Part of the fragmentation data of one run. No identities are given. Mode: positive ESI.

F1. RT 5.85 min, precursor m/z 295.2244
295.224  1.00; 293.222  0.29; 279.234  0.44; 277.216  0.25; 259.215  0.22; 213.162  0.20; 193.167  0.22; 178.128  0.22; 149.147  0.21; 125.102  0.20
109.098  0.31; 108.089  0.20; 95.082  0.40; 76.873  0.20

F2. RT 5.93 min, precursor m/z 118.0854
118.085  1.00; 101.055  0.18; 99.951  0.24

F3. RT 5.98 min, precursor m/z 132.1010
132.102  1.00; 113.968  0.12; 109.086  0.10; 87.101  0.10; 86.094  0.75; 85.999  0.08

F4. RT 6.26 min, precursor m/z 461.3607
461.365  1.00; 459.330  0.42; 459.247  0.16; 443.353  0.16; 416.356  0.22; 415.356  0.25; 363.313  0.16; 274.265  0.22; 179.101  0.19; 165.125  0.16
163.075  0.17; 155.100  0.21; 153.087  0.19; 118.085  0.38

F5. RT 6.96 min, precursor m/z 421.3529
421.354  0.58; 387.310  0.14; 367.190  0.18; 313.276  0.15; 293.114  0.18; 239.149  1.00; 237.052  0.30; 199.000  0.25; 180.990  0.93; 177.112  0.13
162.978  0.18; 152.994  0.22; 133.085  0.21; 89.057  0.19

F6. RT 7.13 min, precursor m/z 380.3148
380.315  1.00; 366.958  0.07; 364.293  0.07; 363.301  0.11; 335.291  0.12; 308.293  0.07; 221.141  0.07; 197.113  0.07; 183.054  0.09; 169.121  0.07
141.090  0.07; 135.113  0.08; 95.085  0.08; 93.889  0.08

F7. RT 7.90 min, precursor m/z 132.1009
132.099  1.00; 130.156  0.14; 118.964  0.12; 117.053  0.07; 86.096  0.88

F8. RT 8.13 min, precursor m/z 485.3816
485.381  1.00; 483.409  0.11; 483.352  0.28; 482.404  0.15; 469.382  0.15; 466.373  0.11; 465.379  0.16; 464.537  0.10; 438.334  0.15; 327.283  0.16
284.256  0.11; 147.120  0.11; 125.086  0.11; 91.052  0.10

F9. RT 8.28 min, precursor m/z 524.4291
524.427  1.00; 509.419  0.09; 509.394  0.08; 353.283  0.06; 327.206  0.07; 211.202  0.06; 179.103  0.06; 177.111  0.06; 171.135  0.08; 168.109  0.07
149.100  0.06; 139.079  0.06; 132.885  0.07; 90.057  0.06

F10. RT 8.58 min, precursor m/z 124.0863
124.086  1.00; 124.035  0.15; 123.961  0.03; 123.092  0.16

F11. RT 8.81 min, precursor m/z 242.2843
242.285  1.00; 227.128  0.06; 225.093  0.10; 223.090  0.06; 209.147  0.08; 200.111  0.05; 183.099  0.06; 173.010  0.07; 161.967  0.09; 137.170  0.09
118.088  0.09; 111.077  0.06

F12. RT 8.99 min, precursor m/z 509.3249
509.324  1.00; 507.428  0.25; 507.397  0.32; 506.405  0.23; 492.445  0.14; 491.259  0.12; 343.116  0.14; 267.187  0.12; 193.121  0.12; 175.121  0.11
149.055  0.12; 147.122  0.11; 133.084  0.20; 91.077  0.13

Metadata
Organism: Homo sapiens
Acquired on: maXis
Preparation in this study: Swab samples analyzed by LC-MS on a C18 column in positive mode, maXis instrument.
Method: C18 column, positive mode, maXis
Material: skin swab, navel
Data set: Surferbiome London
